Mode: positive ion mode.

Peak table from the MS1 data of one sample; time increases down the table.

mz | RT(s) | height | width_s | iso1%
149.023 | 515 | 1.2e4 | 5 | -
429.239 | 515 | 5.6e3 | 3 | 26
167.033 | 515 | 3.1e3 | 5 | -
166.106 | 516 | 5.9e3 | 57 | -
121.028 | 516 | 3.3e3 | 5 | -
163.099 | 519 | 2.6e3 | 7 | -
401.343 | 519 | 6.0e3 | 3 | 29
425.214 | 519 | 4.7e3 | 61 | -
248.055 | 519 | 4.1e3 | 72 | -
766.571 | 519 | 2.7e3 | 5 | -
807.562 | 520 | 3.8e3 | 4 | -
383.203 | 520 | 3.6e3 | 29 | -
234.040 | 520 | 1.9e4 | 150 | 15
459.300 | 520 | 9.9e3 | 3 | 27
220.023 | 520 | 5.8e3 | 133 | 16
236.073 | 520 | 4.5e3 | 5 | -
403.239 | 520 | 3.8e3 | 3 | 36
481.283 | 520 | 3.4e3 | 3 | 32
504.358 | 520 | 3.5e3 | 3 | 34
550.626 | 523 | 7.1e3 | 5 | 42
236.070 | 524 | 3.8e3 | 5 | -
282.281 | 525 | 4.6e3 | 4 | -
301.076 | 525 | 3.4e3 | 24 | -
268.261 | 525 | 3.3e3 | 3 | -
303.303 | 525 | 1.0e4 | 3 | 25
282.277 | 525 | 4.0e3 | 3 | -
762.586 | 527 | 3.0e3 | 13 | -
217.104 | 528 | 6.4e3 | 2 | -
229.139 | 528 | 6.6e3 | 5 | -
217.107 | 530 | 7.1e3 | 4 | -
312.326 | 530 | 1.3e4 | 4 | 20
247.167 | 531 | 2.8e3 | 3 | -
229.142 | 531 | 6.8e3 | 8 | -
419.315 | 532 | 4.9e3 | 7 | 25
217.104 | 532 | 7.4e3 | 3 | -
441.297 | 532 | 7.0e3 | 7 | -
450.293 | 533 | 3.5e3 | 6 | -
766.570 | 533 | 6.4e3 | 12 | -
788.554 | 535 | 2.7e3 | 11 | -
520.509 | 535 | 3.4e3 | 6 | 37
166.105 | 536 | 6.3e3 | 40 | -
217.104 | 537 | 7.3e3 | 3 | -
236.070 | 538 | 2.9e3 | 4 | -
229.142 | 539 | 6.4e3 | 3 | -
284.298 | 540 | 1.5e4 | 2 | -
332.334 | 540 | 1.3e4 | 2 | -
310.313 | 540 | 6.3e3 | 3 | -
167.992 | 540 | 3.9e3 | 2 | -
316.930 | 540 | 3.8e3 | 2 | -
318.929 | 540 | 3.2e3 | 2 | -
382.316 | 540 | 2.8e3 | 2 | -
147.931 | 541 | 1.6e4 | 59 | -
229.142 | 541 | 6.9e3 | 11 | -
236.073 | 541 | 3.5e3 | 15 | -
785.585 | 541 | 3.5e3 | 23 | -
188.957 | 541 | 2.8e3 | 58 | -
806.569 | 542 | 4.5e3 | 6 | 47
732.552 | 542 | 3.3e3 | 26 | 50
270.279 | 544 | 2.9e3 | 3 | -
806.561 | 544 | 4.1e3 | 35 | -
425.213 | 544 | 3.1e3 | 12 | -
229.139 | 545 | 6.3e3 | 3 | -
758.567 | 548 | 1.7e4 | 21 | 39
149.931 | 549 | 1.5e4 | 57 | -
532.381 | 550 | 6.2e3 | 2 | -
270.275 | 550 | 3.3e3 | 4 | -
236.073 | 550 | 3.2e3 | 8 | -
780.548 | 551 | 8.1e3 | 26 | 45
270.279 | 552 | 3.3e3 | 3 | -
236.070 | 554 | 3.4e3 | 7 | -
366.374 | 558 | 5.7e3 | 3 | 28
794.603 | 558 | 3.7e3 | 35 | -
217.107 | 560 | 7.1e3 | 5 | -
217.104 | 566 | 7.6e3 | 7 | -
429.368 | 567 | 3.5e3 | 4 | -
768.587 | 567 | 3.4e3 | 28 | -
429.373 | 568 | 3.2e3 | 4 | 39
141.000 | 570 | 7.1e3 | 2 | -
393.219 | 570 | 6.5e3 | 2 | -
179.067 | 570 | 2.7e3 | 2 | -
229.139 | 571 | 7.2e3 | 15 | -
236.070 | 571 | 3.8e3 | 23 | 17
780.548 | 572 | 3.8e3 | 39 | -
229.142 | 573 | 6.5e3 | 2 | -
761.592 | 577 | 3.8e3 | 5 | -
761.588 | 582 | 3.4e3 | 26 | -
217.104 | 583 | 9.4e3 | 19 | -
229.139 | 587 | 6.9e3 | 7 | -
217.107 | 588 | 8.7e3 | 2 | -
248.055 | 589 | 3.7e3 | 40 | -
226.952 | 590 | 2.8e3 | 8 | -
416.363 | 593 | 5.5e3 | 4 | -
226.952 | 594 | 3.1e3 | 3 | -
229.139 | 595 | 7.0e3 | 4 | -
236.073 | 595 | 3.8e3 | 9 | 20
236.070 | 595 | 4.0e3 | 3 | 19
738.548 | 596 | 5.7e3 | 5 | 40
217.104 | 596 | 1.0e4 | 9 | -
738.542 | 596 | 4.8e3 | 6 | 48
229.139 | 598 | 7.4e3 | 3 | -
137.107 | 598 | 4.1e3 | 138 | -
247.167 | 600 | 2.9e3 | 38 | -
209.203 | 600 | 2.1e4 | 2 | -
393.217 | 600 | 9.6e3 | 3 | -
167.996 | 600 | 6.9e3 | 2 | -
132.054 | 600 | 4.4e3 | 2 | -
382.314 | 600 | 3.1e3 | 1 | -
532.385 | 601 | 8.2e3 | 37 | -
444.330 | 601 | 3.6e3 | 20 | -
124.201 | 601 | 3.1e3 | 55 | -
245.099 | 601 | 2.8e3 | 63 | -
809.583 | 601 | 2.6e3 | 24 | -
125.084 | 601 | 1.9e4 | 146 | -
149.081 | 601 | 4.9e3 | 116 | -
218.151 | 601 | 2.7e3 | 14 | -
406.263 | 601 | 3.0e3 | 67 | -
123.091 | 602 | 1.2e4 | 141 | -
217.104 | 603 | 1.1e4 | 19 | -
722.551 | 606 | 5.3e3 | 4 | 40
229.139 | 607 | 7.9e3 | 9 | -
229.142 | 607 | 7.9e3 | 3 | -
230.141 | 608 | 2.7e3 | 27 | -
558.486 | 609 | 2.0e4 | 4 | 31
518.494 | 609 | 1.4e4 | 4 | 32
217.107 | 609 | 1.0e4 | 4 | -
492.479 | 610 | 5.4e3 | 5 | 31
236.073 | 613 | 4.4e3 | 8 | 16
247.167 | 613 | 3.1e3 | 18 | -
445.365 | 613 | 3.1e3 | 4 | 35
229.139 | 614 | 7.7e3 | 9 | -
109.076 | 615 | 5.6e3 | 146 | -
450.291 | 615 | 3.7e3 | 81 | -
138.102 | 617 | 7.3e3 | 142 | -
247.163 | 622 | 2.7e3 | 3 | -
218.151 | 623 | 2.9e3 | 12 | -
229.142 | 624 | 7.1e3 | 3 | -
236.073 | 624 | 5.1e3 | 8 | 13
229.139 | 625 | 7.5e3 | 2 | -
247.167 | 626 | 3.2e3 | 11 | -
217.104 | 626 | 1.0e4 | 8 | -
167.154 | 629 | 2.6e3 | 1 | -
284.298 | 630 | 1.9e4 | 2 | -
510.275 | 630 | 8.1e3 | 2 | -
280.099 | 630 | 7.0e3 | 2 | -
167.993 | 630 | 5.4e3 | 1 | -
382.315 | 630 | 3.7e3 | 2 | -
330.078 | 630 | 2.9e3 | 3 | -
111.091 | 631 | 1.1e4 | 111 | -
150.102 | 631 | 6.4e3 | 16 | -
274.273 | 631 | 3.2e3 | 4 | -
370.353 | 632 | 5.4e3 | 3 | 15
97.076 | 632 | 6.2e3 | 5 | -
786.611 | 632 | 3.4e3 | 3 | -
642.578 | 633 | 3.1e3 | 6 | 44
437.193 | 634 | 7.7e3 | 6 | 25
149.931 | 635 | 1.1e4 | 2 | -
879.736 | 635 | 8.5e3 | 5 | 54
326.875 | 635 | 7.3e3 | 3 | 14
316.928 | 635 | 2.8e3 | 2 | -
905.749 | 635 | 2.6e3 | 4 | 58
106.059 | 635 | 2.1e4 | 1 | -
361.235 | 635 | 1.7e4 | 2 | -
217.107 | 635 | 1.3e4 | 6 | -
359.239 | 635 | 1.2e4 | 3 | -
121.966 | 635 | 1.2e4 | 2 | -
166.106 | 635 | 1.1e4 | 16 | -
185.114 | 635 | 7.5e3 | 3 | -
301.075 | 635 | 6.2e3 | 3 | -
254.138 | 635 | 5.3e3 | 2 | -
191.128 | 635 | 4.1e3 | 2 | -
100.111 | 635 | 3.8e3 | 17 | -
338.340 | 635 | 3.8e3 | 8 | -
853.721 | 635 | 3.0e3 | 2 | -
216.125 | 635 | 3.0e3 | 2 | -
605.442 | 635 | 2.9e3 | 3 | 35
62.931 | 635 | 2.7e3 | 1 | -
713.440 | 635 | 1.1e4 | 2 | -
148.087 | 635 | 9.5e3 | 3 | -
189.113 | 635 | 7.0e3 | 3 | -
447.904 | 635 | 4.6e3 | 3 | -
204.122 | 635 | 4.6e3 | 3 | -
177.113 | 635 | 3.9e3 | 7 | -
175.098 | 635 | 3.2e3 | 6 | -
846.527 | 636 | 2.1e4 | 3 | -
896.543 | 636 | 1.9e4 | 1 | 36
884.587 | 636 | 1.6e4 | 1 | -
576.409 | 636 | 1.0e4 | 3 | -
880.582 | 636 | 6.7e3 | 2 | -
723.495 | 636 | 2.1e4 | 2 | -
810.887 | 636 | 2.0e4 | 1 | -
860.613 | 636 | 1.9e4 | 2 | 33
393.209 | 636 | 1.7e4 | 1 | -
912.521 | 636 | 1.4e4 | 1 | -
842.604 | 636 | 1.2e4 | 2 | 37
783.066 | 636 | 1.1e4 | 1 | 79
309.089 | 636 | 1.0e4 | 2 | -
494.810 | 636 | 2.1e4 | 1 | -
764.544 | 636 | 1.7e4 | 2 | 60
793.068 | 636 | 1.1e4 | 1 | 50
722.503 | 636 | 1.0e4 | 2 | -
805.073 | 636 | 1.0e4 | 1 | -
821.638 | 636 | 9.5e3 | 2 | -
477.755 | 636 | 9.5e3 | 2 | -
859.610 | 636 | 9.0e3 | 2 | -
362.883 | 636 | 8.9e3 | 1 | -
240.965 | 636 | 7.7e3 | 1 | -
773.501 | 636 | 7.6e3 | 2 | -
223.987 | 636 | 7.4e3 | 8 | -
385.276 | 636 | 7.3e3 | 3 | -
866.513 | 636 | 5.5e3 | 2 | -
522.353 | 636 | 5.3e3 | 1 | -
464.748 | 636 | 2.2e4 | 2 | 47
386.762 | 636 | 2.1e4 | 2 | -
394.750 | 636 | 2.1e4 | 2 | 42
403.769 | 636 | 2.1e4 | 2 | 43
742.531 | 636 | 2.0e4 | 2 | -
717.585 | 636 | 1.9e4 | 2 | -
411.261 | 636 | 1.8e4 | 2 | -
362.236 | 636 | 1.7e4 | 2 | -
731.597 | 636 | 1.7e4 | 2 | -
822.636 | 636 | 1.6e4 | 1 | 37
689.561 | 636 | 1.6e4 | 2 | 47
381.739 | 636 | 1.6e4 | 2 | 49
702.541 | 636 | 1.6e4 | 2 | -
417.793 | 636 | 1.5e4 | 2 | -
385.755 | 636 | 1.5e4 | 2 | 41
423.769 | 636 | 1.4e4 | 2 | 27
476.314 | 636 | 1.4e4 | 3 | -
364.259 | 636 | 1.4e4 | 2 | -
736.586 | 636 | 1.3e4 | 2 | -
406.787 | 636 | 1.3e4 | 2 | -
753.537 | 636 | 1.2e4 | 2 | -
426.317 | 636 | 1.1e4 | 2 | -
601.516 | 636 | 1.1e4 | 3 | -
461.800 | 636 | 1.1e4 | 2 | -
489.756 | 636 | 1.1e4 | 2 | -
422.761 | 636 | 1.0e4 | 2 | -
625.520 | 636 | 1.0e4 | 3 | 49
361.272 | 636 | 1.0e4 | 2 | -
360.849 | 636 | 9.4e3 | 2 | -
216.950 | 636 | 8.3e3 | 2 | -
772.060 | 636 | 7.3e3 | 2 | -
738.525 | 636 | 7.3e3 | 2 | -
464.349 | 636 | 6.6e3 | 2 | -
497.198 | 636 | 6.6e3 | 1 | -
346.259 | 636 | 6.5e3 | 2 | -
611.539 | 636 | 5.9e3 | 3 | -
729.579 | 636 | 5.6e3 | 2 | -
868.511 | 636 | 5.5e3 | 2 | -
475.741 | 636 | 5.0e3 | 1 | -
623.502 | 636 | 4.8e3 | 1 | -
390.277 | 636 | 4.5e3 | 1 | -
433.806 | 636 | 3.9e3 | 3 | -
627.532 | 637 | 1.8e4 | 3 | 45
395.756 | 637 | 1.7e4 | 2 | 39
717.591 | 637 | 1.5e4 | 3 | -
605.547 | 637 | 1.5e4 | 2 | 31
577.520 | 637 | 1.4e4 | 3 | 40
143.980 | 637 | 1.2e4 | 2 | -
299.891 | 637 | 1.0e4 | 3 | -
331.843 | 637 | 9.3e3 | 10 | -
599.501 | 637 | 9.1e3 | 3 | 44
380.268 | 637 | 9.0e3 | 1 | -
815.690 | 637 | 9.0e3 | 2 | -
257.939 | 637 | 8.9e3 | 2 | -
369.742 | 637 | 8.7e3 | 2 | 70
575.499 | 637 | 8.5e3 | 3 | -
490.812 | 637 | 8.3e3 | 3 | -
382.749 | 637 | 7.5e3 | 2 | -
437.782 | 637 | 7.2e3 | 2 | -
265.900 | 637 | 6.6e3 | 9 | -
716.514 | 637 | 5.9e3 | 2 | -
526.326 | 637 | 5.1e3 | 2 | -
286.892 | 637 | 4.9e3 | 3 | -
484.727 | 637 | 4.8e3 | 2 | -
609.525 | 637 | 4.3e3 | 2 | -
202.895 | 637 | 4.0e3 | 6 | -
347.817 | 637 | 1.7e4 | 11 | -
248.900 | 637 | 1.6e4 | 8 | -
100.957 | 637 | 1.5e4 | 4 | -
420.764 | 637 | 8.0e3 | 2 | -
379.249 | 637 | 7.7e3 | 2 | -
359.167 | 637 | 7.7e3 | 2 | -
408.787 | 637 | 7.5e3 | 4 | -
432.764 | 637 | 5.9e3 | 2 | -
473.237 | 637 | 5.2e3 | 2 | -
269.919 | 637 | 4.2e3 | 1 | -
376.821 | 637 | 3.6e3 | 3 | -
925.506 | 637 | 3.4e3 | 3 | -
407.758 | 637 | 1.9e4 | 3 | 46
124.956 | 637 | 1.7e4 | 4 | -
167.986 | 637 | 8.3e3 | 4 | -
135.992 | 637 | 5.5e3 | 3 | -
173.929 | 637 | 5.1e3 | 14 | -
306.890 | 637 | 4.6e3 | 3 | -
363.789 | 637 | 4.0e3 | 6 | -
493.233 | 637 | 3.9e3 | 2 | -
497.743 | 637 | 3.8e3 | 2 | -
258.887 | 638 | 2.0e4 | 8 | -
369.350 | 638 | 1.9e4 | 4 | 32
953.433 | 638 | 9.5e3 | 1 | -
127.967 | 638 | 8.6e3 | 3 | -
155.974 | 638 | 5.8e3 | 4 | -
955.431 | 638 | 5.8e3 | 1 | -
72.938 | 638 | 4.3e3 | 6 | -
200.971 | 638 | 3.1e3 | 3 | -
126.970 | 638 | 1.3e4 | 3 | -
114.965 | 638 | 1.1e4 | 2 | -
261.891 | 638 | 9.7e3 | 5 | -
163.097 | 638 | 9.2e3 | 5 | -
303.883 | 638 | 8.2e3 | 7 | -
99.513 | 638 | 8.0e3 | 5 | -
277.856 | 638 | 8.0e3 | 3 | -
108.961 | 638 | 6.7e3 | 5 | -
945.403 | 638 | 6.7e3 | 1 | -
213.887 | 638 | 5.4e3 | 2 | -
279.859 | 638 | 5.2e3 | 3 | -
197.916 | 638 | 4.3e3 | 3 | -
154.002 | 638 | 4.1e3 | 2 | -
296.860 | 638 | 4.1e3 | 3 | -
481.227 | 638 | 3.5e3 | 3 | -
190.105 | 638 | 3.2e3 | 4 | -
359.818 | 638 | 2.8e3 | 3 | -
90.507 | 638 | 2.1e4 | 5 | -
225.911 | 638 | 1.4e4 | 3 | -
133.927 | 638 | 1.3e4 | 3 | -
278.894 | 638 | 1.0e4 | 3 | -
259.895 | 638 | 9.3e3 | 2 | -
91.505 | 638 | 8.1e3 | 5 | -
254.915 | 638 | 6.5e3 | 3 | -
243.922 | 638 | 5.7e3 | 9 | -
117.958 | 638 | 4.4e3 | 6 | -
201.975 | 638 | 4.3e3 | 4 | -
100.510 | 638 | 3.3e3 | 6 | -
69.993 | 638 | 2.9e3 | 2 | -
432.281 | 638 | 2.7e3 | 2 | -
295.867 | 638 | 2.6e3 | 3 | -
247.167 | 639 | 1.8e4 | 4 | -
112.977 | 639 | 1.5e4 | 2 | -
184.002 | 639 | 1.2e4 | 11 | -
125.082 | 639 | 9.8e3 | 7 | -
149.956 | 639 | 6.1e3 | 7 | -
90.008 | 639 | 4.7e3 | 4 | -
282.907 | 639 | 4.1e3 | 6 | -
189.113 | 639 | 4.0e3 | 4 | -
294.861 | 639 | 3.9e3 | 4 | -
195.991 | 639 | 3.9e3 | 8 | -
170.975 | 639 | 2.7e3 | 3 | -
101.951 | 639 | 2.7e3 | 7 | -
252.971 | 639 | 2.6e3 | 6 | -
68.993 | 639 | 1.3e4 | 6 | -
98.512 | 639 | 1.1e4 | 13 | -
165.112 | 639 | 8.4e3 | 5 | -
186.956 | 639 | 6.2e3 | 7 | -
156.986 | 639 | 6.1e3 | 6 | -
127.458 | 639 | 3.1e3 | 5 | -
61.008 | 639 | 7.1e3 | 8 | -
149.081 | 639 | 5.7e3 | 7 | -
136.463 | 639 | 4.9e3 | 6 | -
184.985 | 639 | 4.2e3 | 4 | -
245.914 | 640 | 4.0e3 | 6 | -
280.887 | 640 | 3.6e3 | 4 | -
167.549 | 640 | 3.5e3 | 16 | -
189.960 | 640 | 3.3e3 | 2 | -
276.895 | 640 | 1.5e4 | 22 | -
118.064 | 640 | 1.1e4 | 11 | 9
233.965 | 640 | 2.7e3 | 9 | -
256.941 | 641 | 4.9e3 | 2 | -
262.919 | 641 | 3.6e3 | 8 | -
73.532 | 641 | 3.5e3 | 9 | -
240.965 | 641 | 2.8e3 | 7 | -
112.956 | 641 | 1.6e4 | 12 | -
275.888 | 641 | 1.5e4 | 8 | -
392.815 | 641 | 1.3e4 | 8 | -
231.904 | 641 | 5.3e3 | 8 | -
123.040 | 641 | 1.6e4 | 16 | -
237.907 | 641 | 6.2e3 | 3 | -
388.841 | 641 | 3.2e3 | 15 | -
82.014 | 642 | 4.9e3 | 13 | -
372.869 | 642 | 4.5e3 | 10 | 36
176.971 | 642 | 1.3e4 | 16 | -
244.946 | 642 | 5.6e3 | 10 | -
297.874 | 642 | 7.2e3 | 12 | -
208.943 | 642 | 1.9e4 | 14 | -
148.976 | 642 | 7.0e3 | 14 | -
237.910 | 642 | 5.9e3 | 2 | -
154.003 | 642 | 4.5e3 | 13 | -
298.039 | 642 | 2.7e3 | 4 | -
349.854 | 642 | 2.7e3 | 8 | -
325.869 | 643 | 3.5e3 | 11 | 27
315.877 | 643 | 2.6e3 | 6 | -
272.933 | 643 | 7.6e3 | 8 | -
236.939 | 643 | 6.7e3 | 12 | -
344.874 | 643 | 4.5e3 | 5 | -
169.046 | 643 | 4.4e3 | 34 | -
56.966 | 643 | 3.5e3 | 14 | -
254.951 | 643 | 2.8e3 | 8 | -
257.975 | 644 | 6.0e3 | 10 | -
290.944 | 644 | 3.2e3 | 15 | -
237.907 | 644 | 5.6e3 | 3 | -
